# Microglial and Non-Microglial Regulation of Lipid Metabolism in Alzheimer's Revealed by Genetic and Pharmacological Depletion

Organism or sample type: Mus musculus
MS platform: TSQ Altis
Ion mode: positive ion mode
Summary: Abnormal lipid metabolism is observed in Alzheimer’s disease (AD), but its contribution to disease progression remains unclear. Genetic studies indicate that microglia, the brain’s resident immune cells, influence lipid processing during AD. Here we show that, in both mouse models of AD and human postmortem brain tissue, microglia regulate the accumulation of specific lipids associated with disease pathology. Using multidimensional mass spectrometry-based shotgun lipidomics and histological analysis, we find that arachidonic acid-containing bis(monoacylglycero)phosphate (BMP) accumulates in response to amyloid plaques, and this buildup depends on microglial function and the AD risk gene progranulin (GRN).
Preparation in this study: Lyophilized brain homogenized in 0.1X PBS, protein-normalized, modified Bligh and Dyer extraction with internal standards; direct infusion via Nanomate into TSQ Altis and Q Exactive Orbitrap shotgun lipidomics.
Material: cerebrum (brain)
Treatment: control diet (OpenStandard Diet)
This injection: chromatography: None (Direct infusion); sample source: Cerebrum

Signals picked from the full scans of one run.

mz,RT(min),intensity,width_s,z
446.1,0.16,1.2e4,10,-
454.8,0.16,9.6e3,6,-
271.1,0.17,5.7e4,6,-
448.3,0.17,5.4e4,4,-
253.2,0.17,5.3e4,4,-
399.6,0.17,4.4e4,10,-
407.4,0.17,3.7e4,6,-
512.0,0.17,2.9e4,5,-
536.4,0.17,2.5e4,5,-
377.1,0.17,2.5e4,6,-
460.3,0.17,2.2e4,7,-
599.5,0.17,2.1e4,3,-
455.5,0.17,2.0e4,6,-
586.4,0.17,1.9e4,8,-
462.3,0.17,1.8e4,4,-
446.6,0.17,1.7e4,5,-
416.9,0.17,1.7e4,8,-
418.5,0.17,1.6e4,11,-
570.8,0.17,1.4e4,8,-
489.2,0.17,1.1e4,7,-
479.3,0.19,3.7e4,6,-
476.4,0.19,3.2e4,5,-
401.5,0.19,2.3e4,10,-
204.1,0.19,1.5e4,4,-
428.4,0.19,1.5e4,7,-
470.3,0.19,1.4e4,9,-
445.5,0.19,1.2e4,19,-
503.8,0.19,1.1e4,6,-
565.4,0.20,4.4e4,5,-
548.3,0.20,4.1e4,6,-
532.2,0.20,3.9e4,6,-
422.8,0.20,2.9e4,3,-
544.6,0.20,2.8e4,3,-
409.7,0.20,2.7e4,6,-
549.3,0.20,2.4e4,3,-
414.3,0.20,2.3e4,12,-
539.9,0.20,2.2e4,4,-
544.0,0.20,2.0e4,4,-
426.6,0.20,1.9e4,4,-
486.1,0.20,1.7e4,3,-
593.6,0.20,1.6e4,6,-
558.3,0.20,1.5e4,6,-
572.8,0.20,1.5e4,6,-
560.6,0.20,1.3e4,5,-
466.2,0.20,1.3e4,6,-
238.5,0.20,1.1e4,3,-
594.5,0.20,9.9e3,10,-
500.3,0.20,9.8e3,6,-
342.3,0.20,8.8e3,6,-
396.1,0.21,3.0e4,4,-
374.3,0.21,2.5e4,6,-
411.9,0.21,2.2e4,5,-
313.5,0.21,2.1e4,6,-
392.1,0.21,2.0e4,14,-
491.0,0.21,1.7e4,4,-
329.5,0.21,1.5e4,8,-
288.2,0.21,1.3e4,5,-
312.1,0.21,1.2e4,4,-
272.2,0.21,1.2e4,7,-
324.4,0.21,8.0e3,3,-
582.3,0.21,3.7e3,5,-
274.2,0.23,1.0e5,6,-
367.3,0.23,2.3e4,9,-
287.4,0.23,1.6e4,5,-
497.2,0.23,1.5e4,5,-
278.1,0.23,1.1e4,3,-
247.5,0.23,1.1e4,6,-
339.8,0.23,9.7e3,6,-
452.9,0.23,8.5e3,6,-
206.1,0.23,8.4e3,6,-
571.6,0.23,6.9e3,6,-
402.0,0.24,2.5e4,14,-
577.6,0.24,2.5e4,3,-
575.4,0.24,2.2e4,3,-
480.3,0.24,2.1e4,7,-
427.4,0.24,1.9e4,10,-
242.5,0.24,1.8e4,8,-
400.9,0.24,1.7e4,18,-
522.6,0.24,1.6e4,6,-
471.5,0.24,1.5e4,10,-
472.9,0.24,1.2e4,7,-
456.9,0.24,1.0e4,7,-
203.2,0.24,1.0e4,6,-
269.8,0.24,6.9e3,4,-
550.7,0.25,3.1e4,5,-
467.2,0.25,2.1e4,11,-
527.5,0.25,1.9e4,4,-
442.4,0.25,1.6e4,7,-
555.7,0.25,1.5e4,6,-
554.2,0.25,1.3e4,11,-
314.8,0.25,1.2e4,4,-
459.9,0.25,7.8e3,8,-
454.4,0.25,7.3e3,5,-
259.1,0.27,1.5e4,4,-
397.0,0.28,2.9e4,6,-
449.6,0.28,1.8e4,5,-
468.4,0.28,1.7e4,3,-
482.2,0.28,1.5e4,9,-
472.3,0.28,1.5e4,7,-
486.5,0.28,1.4e4,10,-
524.8,0.28,1.4e4,7,-
313.1,0.29,6.5e4,6,-
317.2,0.29,3.4e4,4,-
520.0,0.29,2.3e4,11,-
395.4,0.29,2.2e4,8,-
526.2,0.29,1.9e4,6,-
516.6,0.29,1.8e4,9,-
413.7,0.29,1.6e4,7,-
218.2,0.29,1.4e4,10,-
406.8,0.29,1.3e4,7,-
583.1,0.29,1.2e4,5,-
385.6,0.29,9.3e3,6,-
255.3,0.29,9.0e3,7,-
506.1,0.29,8.8e3,6,-
440.1,0.29,6.7e3,6,-
371.4,0.31,3.2e4,5,-
398.5,0.31,1.9e4,3,-
336.3,0.31,1.6e4,6,-
450.3,0.31,1.5e4,5,-
529.0,0.31,1.3e4,6,-
351.5,0.31,1.1e4,8,-
294.2,0.31,9.9e3,7,-
264.2,0.31,9.5e3,4,-
567.6,0.31,8.4e3,5,-
201.2,0.32,1.0e4,8,-
484.5,0.32,8.8e3,8,-
324.6,0.33,2.8e4,6,-
528.4,0.33,2.6e4,10,-
253.0,0.33,2.6e4,3,-
455.3,0.33,2.4e4,7,-
262.3,0.33,2.1e4,8,-
266.2,0.33,2.0e4,6,-
565.8,0.33,1.7e4,4,-
534.2,0.33,1.1e4,6,-
389.6,0.33,1.1e4,3,-
586.8,0.33,9.9e3,7,-
258.6,0.33,4.4e3,6,-
277.8,0.33,3.7e3,4,-
251.1,0.35,3.9e4,3,-
230.3,0.35,2.4e4,3,-
403.5,0.35,1.7e4,4,-
361.1,0.35,1.6e4,4,-
354.2,0.35,1.1e4,7,-
435.5,0.35,1.1e4,9,-
445.1,0.35,5.6e3,8,-
310.3,0.36,1.1e4,10,-
420.7,0.36,9.6e3,6,-
410.4,0.37,2.3e4,4,-
562.4,0.37,1.8e4,6,-
431.3,0.37,1.7e4,10,-
378.6,0.37,1.6e4,14,-
587.2,0.37,1.4e4,3,-
573.4,0.37,1.3e4,4,-
513.3,0.37,1.2e4,4,-
486.0,0.37,8.9e3,6,-
442.1,0.37,7.9e3,5,-
367.1,0.39,4.8e4,2,-
364.4,0.39,2.4e4,10,-
263.2,0.39,2.2e4,14,-
409.5,0.39,2.1e4,7,-
368.1,0.39,2.0e4,3,-
221.2,0.39,2.0e4,4,-
435.1,0.39,1.9e4,5,-
576.5,0.39,1.7e4,7,-
418.1,0.39,1.5e4,7,-
356.0,0.39,1.1e4,6,-
217.1,0.40,3.9e4,5,-
407.8,0.40,2.3e4,9,-
550.5,0.40,2.2e4,7,-
414.2,0.40,2.0e4,8,-
265.2,0.40,2.0e4,6,-
557.0,0.40,1.8e4,9,-
592.8,0.40,1.5e4,6,-
210.3,0.40,1.5e4,4,-
224.2,0.40,1.2e4,3,-
472.8,0.40,1.1e4,4,-
561.2,0.40,1.0e4,6,-
584.0,0.40,7.8e3,10,-
507.4,0.41,9.1e4,6,-
493.4,0.41,2.9e4,6,-
502.5,0.41,2.5e4,6,-
505.3,0.41,2.4e4,3,-
503.5,0.41,2.4e4,4,-
500.7,0.41,2.4e4,6,-
495.4,0.41,2.2e4,5,-
545.4,0.41,2.0e4,5,-
277.1,0.41,2.0e4,6,-
498.1,0.41,1.9e4,5,-
497.3,0.41,1.8e4,6,-
504.5,0.41,1.7e4,6,-
427.3,0.41,1.5e4,4,-
517.3,0.41,1.5e4,5,-
250.4,0.41,1.5e4,4,-
392.3,0.41,1.4e4,7,-
516.4,0.41,1.4e4,3,-
298.4,0.41,1.3e4,5,-
295.2,0.41,1.3e4,8,-
518.6,0.41,1.3e4,14,-
424.3,0.41,1.2e4,5,-
251.9,0.41,1.2e4,7,-
